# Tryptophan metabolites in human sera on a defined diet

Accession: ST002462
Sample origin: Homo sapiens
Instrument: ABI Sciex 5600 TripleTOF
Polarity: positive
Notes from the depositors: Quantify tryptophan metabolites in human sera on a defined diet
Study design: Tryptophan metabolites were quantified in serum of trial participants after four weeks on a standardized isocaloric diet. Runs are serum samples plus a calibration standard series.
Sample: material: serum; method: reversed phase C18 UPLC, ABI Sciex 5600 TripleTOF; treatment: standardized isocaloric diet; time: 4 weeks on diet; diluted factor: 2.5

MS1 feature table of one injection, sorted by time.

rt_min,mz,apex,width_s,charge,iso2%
2.84,153.068,1.6e2,16,-,-
2.84,161.028,1.5e2,25,-,-
2.84,140.086,1.4e2,9,-,-
2.84,121.111,1.3e2,14,-,-
2.84,105.077,1.1e2,16,-,-
2.84,186.004,9.6e1,14,-,-
2.84,146.129,7.1e1,16,-,-
2.84,136.123,5.5e1,23,-,-
2.88,188.111,9.7e1,14,-,-
2.88,113.044,8.0e1,25,-,-
2.92,352.353,6.9e2,11,-,-
2.92,145.943,6.1e2,11,-,-
2.92,98.969,4.9e2,18,-,-
2.92,236.965,3.1e2,14,-,-
2.92,190.953,2.8e2,23,-,-
2.92,241.279,2.4e2,39,1,-
2.92,152.084,2.2e2,9,-,-
2.92,116.081,2.1e2,14,-,-
2.92,147.128,1.8e2,37,-,-
2.92,115.095,1.8e2,23,-,-
2.92,175.134,1.7e2,18,-,-
2.92,135.958,1.7e2,18,-,-
2.92,101.973,1.6e2,39,-,-
2.92,172.114,1.5e2,9,-,-
2.92,87.950,1.2e2,21,-,-
2.92,138.068,1.0e2,16,-,-
2.92,190.126,1.0e2,23,-,-
2.92,161.114,9.0e1,30,-,-
2.92,102.062,8.9e1,21,-,-
2.92,392.335,8.8e1,9,-,-
2.92,108.053,8.8e1,14,-,-
2.92,103.964,8.6e1,21,-,-
2.92,158.018,8.4e1,69,-,-
2.92,102.022,8.1e1,51,-,-
2.92,128.118,6.0e1,21,-,-
2.95,184.116,2.3e2,18,-,-
2.95,167.934,1.4e2,23,-,-
2.95,128.982,1.2e2,60,-,-
2.95,258.915,9.3e1,32,-,-
2.95,162.012,7.4e1,16,-,-
2.99,277.251,3.5e2,7,-,-
2.99,157.982,3.1e2,16,-,-
2.99,186.131,2.8e2,16,-,-
2.99,178.141,2.2e2,21,-,-
2.99,270.310,1.7e2,11,-,-
2.99,235.195,1.6e2,16,-,-
2.99,227.163,1.6e2,23,-,-
2.99,125.977,1.4e2,14,-,-
2.99,191.959,1.3e2,16,-,-
2.99,116.985,1.3e2,14,-,-
2.99,131.131,1.2e2,23,-,-
2.99,211.130,1.2e2,21,-,-
2.99,132.975,9.3e1,25,-,-
2.99,175.056,9.2e1,18,-,-
2.99,163.092,8.9e1,9,-,-
2.99,303.919,8.1e1,37,-,-
2.99,355.151,6.5e1,39,-,-
2.99,150.042,4.3e1,34,-,-
3.03,130.082,9.0e2,16,-,-
3.03,160.110,7.8e2,7,-,-
3.03,102.100,6.9e2,9,-,-
3.03,91.061,5.6e2,9,-,-
3.03,157.112,4.1e2,9,-,-
3.03,191.099,3.1e2,16,-,-
3.03,113.069,2.3e2,14,-,-
3.03,141.069,2.2e2,11,-,-
3.03,192.053,8.8e1,11,-,-
3.11,199.117,3.5e2,18,-,-
3.11,218.010,2.9e2,12,-,-
3.11,195.142,1.8e2,14,-,-
3.15,187.113,3.1e2,7,-,-
3.15,340.199,2.3e2,12,-,-
3.15,152.084,1.0e2,7,-,-
3.15,116.117,3.5e1,23,-,-
3.18,225.097,4.8e2,14,-,-
3.18,112.086,3.8e2,7,-,-
3.18,149.073,2.8e2,12,-,-
3.18,167.087,2.8e2,23,-,-
3.18,125.071,2.1e2,9,-,-
3.18,116.080,1.9e2,9,-,-
3.18,121.075,1.9e2,9,-,-
3.18,70.070,1.9e2,9,-,-
3.18,115.049,1.0e2,11,-,-
3.18,138.071,5.5e1,12,-,-
3.18,278.252,5.5e1,28,-,-
3.22,137.072,5.7e2,9,-,-
3.22,109.075,2.4e2,12,-,-
3.22,185.103,1.6e2,18,-,-
3.22,85.034,7.9e1,18,-,-
3.26,349.179,3.6e2,9,-,-
3.26,197.149,2.9e2,18,-,-
3.26,84.003,9.7e1,21,-,-
3.26,97.073,9.6e1,21,-,-
3.26,80.029,4.0e1,25,-,-
3.26,143.947,2.5e1,14,-,-
3.30,288.936,6.6e1,16,-,-
3.30,268.996,6.4e1,14,-,-
3.30,255.261,6.3e1,16,-,-
3.30,223.193,5.8e1,25,-,-
3.30,151.126,5.6e1,18,-,-
3.30,178.105,5.2e1,23,-,-
3.30,154.981,4.9e1,11,-,-
3.34,157.099,4.1e2,9,-,-
3.34,139.088,3.1e2,11,-,-
3.34,141.104,1.5e2,14,-,-
3.34,351.343,6.8e1,18,-,-
3.34,75.049,6.0e1,67,-,-
3.34,112.050,5.0e1,18,-,-
3.34,159.128,4.9e1,18,-,-
3.38,391.329,5.4e2,9,-,-
3.38,98.992,5.1e2,9,-,-
3.38,149.038,5.0e2,18,-,-
3.38,225.281,4.8e2,9,-,-
3.38,270.919,4.5e2,11,-,-
3.38,236.968,4.1e2,53,-,-
3.38,127.050,3.6e2,21,-,-
3.38,275.920,3.3e2,21,-,-
3.38,96.050,3.2e2,11,-,-
3.38,159.979,3.1e2,9,-,-
3.38,369.394,3.1e2,14,-,-
3.38,110.069,3.1e2,18,-,-
3.38,202.971,2.8e2,9,-,-
3.38,136.934,2.4e2,21,-,-
3.38,384.347,2.4e2,23,-,-
3.38,184.113,2.3e2,18,-,-
3.38,309.876,2.2e2,21,-,-
3.38,101.069,2.2e2,9,-,-
3.38,198.099,2.0e2,9,-,-
3.38,290.917,1.9e2,18,-,-
3.38,230.972,1.8e2,11,-,-
3.38,102.021,1.7e2,9,-,-
3.38,111.054,1.6e2,23,-,-
3.38,193.940,1.6e2,62,-,-
3.38,129.066,1.6e2,37,-,-
3.38,271.295,1.5e2,16,-,-
3.38,200.115,1.5e2,23,-,-
3.38,383.338,1.5e2,9,-,-
3.38,143.097,1.5e2,21,-,-
3.38,113.142,1.5e2,11,-,-
3.38,216.109,1.5e2,11,-,-
3.38,111.090,1.5e2,11,-,-
3.38,144.993,1.4e2,16,-,-
3.38,223.087,1.4e2,32,-,-
3.38,83.056,1.3e2,16,-,-
3.38,212.997,1.2e2,67,-,-
3.38,172.992,1.2e2,18,-,-
3.38,93.077,1.2e2,11,-,-
3.38,161.113,1.2e2,9,-,-
3.38,219.130,1.1e2,21,-,-
3.38,334.225,1.1e2,28,-,-
3.38,293.887,1.1e2,16,-,-
3.38,213.944,9.1e1,21,-,-
3.38,135.093,9.0e1,30,-,-
3.38,322.906,8.4e1,14,-,-
3.38,179.125,8.3e1,41,-,-
3.38,172.009,8.1e1,16,-,-
3.38,75.950,8.1e1,16,-,-
3.38,128.046,7.0e1,21,-,-
3.38,121.111,6.8e1,83,-,-
3.38,135.129,6.5e1,16,-,-
3.38,282.310,6.4e1,16,-,-
3.38,153.068,5.8e1,16,-,-
3.38,142.065,5.6e1,16,-,-
3.38,125.997,5.2e1,16,-,-
3.41,170.098,6.5e2,11,-,-
3.41,142.099,4.6e2,16,-,-
3.41,158.133,4.1e2,9,-,-
3.41,213.145,5.8e1,21,-,-
3.45,169.114,6.9e2,9,-,-
3.45,279.191,7.1e1,11,-,-
3.45,160.149,3.9e1,21,-,-
3.53,165.071,4.9e2,14,-,-
3.53,144.115,3.0e2,9,-,-
3.53,138.068,8.0e1,67,-,-
3.57,195.934,5.0e2,57,-,-
3.57,277.250,3.7e2,41,-,-
3.57,220.135,3.5e2,44,-,-
3.57,99.977,2.9e2,44,-,-
3.57,225.281,2.5e2,39,-,-
3.57,258.126,1.8e2,28,-,-
3.57,288.931,1.7e2,21,-,-
3.57,167.934,1.6e2,41,-,-
3.57,243.910,1.6e2,16,-,-
3.57,262.886,1.5e2,9,-,-
3.57,94.973,1.5e2,67,-,-
3.57,234.115,1.4e2,16,-,-
3.57,218.127,1.4e2,25,-,-
3.57,171.166,1.4e2,34,-,-
3.57,221.178,1.4e2,14,-,-
3.57,175.133,1.3e2,34,-,-
3.57,163.126,1.1e2,7,-,-
3.57,116.985,1.1e2,16,-,-
3.57,151.127,1.0e2,37,-,-
3.57,215.992,1.0e2,25,-,-
3.57,232.204,9.7e1,11,-,-
3.57,114.066,8.8e1,16,-,-
3.57,129.982,7.2e1,21,-,-
3.57,182.980,7.1e1,62,-,-
3.57,100.941,6.1e1,30,-,-
3.61,146.073,5.0e2,14,-,-
3.61,122.975,1.3e2,37,-,-
3.61,251.213,5.9e1,21,-,-
3.64,128.082,7.4e2,11,-,-
3.64,118.096,6.5e2,25,-,-
3.64,217.026,5.7e2,14,-,-
3.64,121.038,2.5e2,9,-,-
3.64,335.164,2.4e2,18,-,-
3.64,172.115,2.3e2,11,-,-
3.64,95.058,2.1e2,14,-,-
3.64,234.005,2.1e2,28,-,-
3.64,113.116,1.6e2,57,-,-
3.64,144.079,1.5e2,64,-,-
3.64,113.043,1.4e2,41,-,-
3.64,102.099,1.3e2,39,-,-
3.64,183.133,1.3e2,14,-,-
3.64,103.965,1.1e2,18,-,-
3.64,245.125,9.2e1,16,-,-
3.68,72.086,5.9e2,9,-,-
3.68,355.151,9.3e1,21,-,-
3.72,98.969,6.7e2,39,-,-
3.72,166.103,6.1e2,11,-,-
3.72,113.973,5.2e2,124,-,-
3.72,123.065,4.5e2,16,-,-
3.72,114.981,4.4e2,41,-,-
3.72,130.061,4.0e2,39,-,-
3.72,156.980,3.8e2,16,-,-
3.72,147.058,3.6e2,7,-,-
3.72,132.077,3.5e2,11,-,-
3.72,187.079,3.4e2,18,-,-
3.72,145.968,2.7e2,16,-,-
3.72,371.145,2.6e2,21,-,-
3.72,355.111,2.6e2,7,-,-
3.72,107.058,2.4e2,14,-,-
3.72,313.179,2.3e2,37,-,-
3.72,241.278,2.3e2,28,-,-
3.72,141.000,2.1e2,34,-,-
3.72,200.095,2.0e2,23,-,-
3.72,126.066,2.0e2,23,-,-
3.72,354.358,2.0e2,14,-,-
3.72,133.042,1.9e2,9,-,-
3.72,119.060,1.8e2,14,-,-
3.72,124.097,1.8e2,21,-,-
3.72,230.125,1.8e2,14,-,-
3.72,203.074,1.8e2,46,-,-
3.72,175.994,1.7e2,21,-,-
3.72,383.341,1.7e2,21,-,-
3.72,202.129,1.7e2,21,-,-
3.72,234.118,1.7e2,23,-,-
3.72,171.098,1.6e2,39,-,-
3.72,209.117,1.6e2,12,-,-
3.72,104.018,1.6e2,25,-,-
3.72,197.936,1.5e2,41,-,-
3.72,369.359,1.5e2,11,-,-
3.72,86.066,1.4e2,39,-,-
3.72,177.074,1.3e2,14,-,-
3.72,140.001,1.3e2,21,-,-
3.72,214.130,1.3e2,21,-,-
3.72,158.169,1.2e2,21,-,-
3.72,253.207,1.2e2,18,-,-
3.72,297.291,1.1e2,14,-,-
3.72,74.065,1.1e2,41,-,-
3.72,238.968,1.0e2,21,-,-
3.72,137.107,9.6e1,23,-,-
3.72,371.358,9.5e1,21,-,-
3.72,115.096,9.3e1,28,-,-
3.72,199.190,9.2e1,28,-,-
3.72,145.115,9.2e1,23,-,-
3.72,109.037,8.6e1,44,-,-
3.72,170.103,8.5e1,16,-,-
3.72,237.970,8.4e1,21,-,-
3.72,79.005,7.3e1,41,-,-
3.72,232.932,6.6e1,44,-,-
3.76,165.071,5.7e2,9,-,-
3.76,121.076,4.8e2,11,-,-
3.76,132.114,2.5e2,14,-,-
3.76,205.106,2.2e2,14,-,-
3.76,91.061,1.7e2,41,-,-
3.76,157.099,1.2e2,28,-,-
3.76,327.114,1.2e2,16,-,-
3.76,174.129,9.9e1,44,-,-
3.76,211.166,7.9e1,23,-,-
3.76,141.081,7.8e1,69,-,-
3.76,123.127,4.1e1,18,-,-
3.80,195.121,6.6e2,18,-,-
3.80,177.108,4.8e2,18,-,-
3.80,275.920,2.5e2,14,-,-
3.80,239.117,2.5e2,14,-,-
3.80,116.081,1.9e2,16,-,-
3.80,351.346,1.3e2,23,-,-
3.80,274.122,1.2e2,14,-,-
3.80,358.247,1.2e2,23,-,-
3.80,167.124,7.1e1,41,-,-
3.80,224.095,6.7e1,28,-,-
3.80,82.019,4.9e1,14,-,-
3.84,239.115,6.8e2,14,-,-
3.84,181.105,5.7e2,9,-,-
3.84,135.092,2.8e2,7,-,-
3.84,153.106,2.5e2,14,-,-
3.84,55.937,2.3e2,39,-,-
3.84,149.106,2.2e2,44,-,-
3.84,108.054,1.3e2,25,-,-
3.84,180.082,1.1e2,21,-,-
3.84,93.078,1.1e2,9,-,-
3.84,135.057,9.7e1,97,-,-
3.84,87.950,8.7e1,11,-,-
3.84,144.995,4.9e1,14,-,-
3.87,235.195,2.8e2,14,-,-
3.87,172.150,2.2e2,16,-,-
3.87,258.917,1.9e2,28,-,-
3.87,161.987,1.4e2,74,-,-
3.87,217.884,1.3e2,14,-,-
3.87,125.975,1.2e2,37,-,-
3.87,288.933,1.2e2,18,-,-
3.87,191.954,1.1e2,21,-,-
3.87,113.142,7.1e1,18,-,-
3.87,111.973,6.6e1,53,-,-
3.87,102.063,5.6e1,14,-,-
3.91,231.146,6.3e2,9,-,-
3.95,391.330,3.9e2,16,1,-
3.95,146.073,3.2e2,9,-,-
3.95,177.966,3.0e2,28,-,-
3.95,282.314,2.9e2,11,-,-
3.95,158.097,2.6e2,11,-,-
3.95,355.106,2.5e2,9,-,-
3.95,341.133,2.3e2,39,1,-
3.95,465.504,1.7e2,34,-,-
3.95,112.085,1.7e2,18,-,-
3.95,147.127,1.6e2,30,-,-
3.95,279.188,1.5e2,21,-,-
3.95,372.143,1.5e2,14,-,-
3.95,139.124,1.4e2,55,-,-
3.95,257.274,1.3e2,11,-,-
3.95,108.089,1.1e2,74,-,-
3.95,225.097,1.1e2,14,-,-
3.95,85.035,1.0e2,18,-,-
3.95,219.126,9.7e1,14,-,-
3.95,81.023,8.3e1,32,-,-
3.95,223.088,7.9e1,14,-,-
3.95,75.049,7.4e1,51,-,-
3.95,131.129,6.8e1,16,-,-
3.95,249.946,6.2e1,16,-,-
3.95,100.121,5.9e1,14,-,-
3.99,263.168,5.2e2,7,-,-
3.99,55.011,2.5e2,120,-,-
3.99,83.055,5.6e1,34,-,-
3.99,133.041,3.5e1,14,-,-
4.03,136.074,5.2e2,39,-,-
4.03,371.147,3.0e2,28,-,-
4.03,136.935,2.5e2,11,-,-
4.03,205.108,2.4e2,28,-,-
4.03,155.097,2.4e2,14,-,-
4.03,179.090,1.9e2,21,-,-
4.03,185.111,1.5e2,9,-,-
4.03,184.116,1.5e2,14,-,-
4.03,110.969,1.5e2,37,-,-
4.03,125.071,1.4e2,18,-,-
4.03,241.909,1.3e2,14,-,-
4.03,128.119,1.3e2,14,-,-
4.03,293.881,1.2e2,9,-,-
4.03,218.948,1.2e2,14,-,-
4.03,152.085,1.1e2,46,-,-
4.03,369.355,1.0e2,11,-,-
4.03,124.050,1.0e2,34,-,-
4.03,85.107,8.1e1,18,-,-
4.03,91.513,5.2e1,18,-,-
4.07,72.085,3.6e2,14,-,-
4.07,95.092,2.8e2,9,-,-
4.07,141.104,2.4e2,23,-,-
4.07,160.113,1.8e2,32,-,-
4.07,170.135,1.4e2,23,-,-
4.07,105.078,1.3e2,14,-,-
4.07,172.007,6.2e1,16,-,-
4.07,238.969,5.4e1,21,-,-
4.10,137.072,2.2e2,12,-,-
4.10,79.060,1.1e2,18,-,-
4.14,87.051,2.7e2,14,-,-
4.14,68.998,4.9e1,46,-,-
4.18,150.142,5.4e1,18,-,-
4.26,153.106,3.0e2,11,-,-
4.26,209.961,1.4e2,14,-,-
4.26,188.088,1.4e2,14,-,-
4.26,125.107,8.4e1,23,-,-
4.26,243.911,7.1e1,28,-,-
4.26,297.117,6.8e1,14,-,-
4.26,253.207,6.7e1,28,-,-
4.26,215.109,5.8e1,21,-,-
4.26,111.970,5.7e1,21,-,-
4.26,196.935,4.7e1,9,-,-
4.30,173.098,6.1e2,9,-,-
4.30,202.973,6.1e1,39,-,-
4.30,217.884,5.1e1,28,-,-
4.30,56.015,3.7e1,16,-,-
4.30,84.086,3.3e1,30,-,-
4.33,174.131,5.1e2,11,-,-
4.33,111.090,3.5e2,14,-,-
4.33,236.966,3.2e2,11,-,-
4.33,294.155,2.4e2,9,-,-
4.33,258.126,1.7e2,18,-,-
4.33,142.979,1.6e2,9,-,-
4.33,354.361,1.3e2,14,-,-
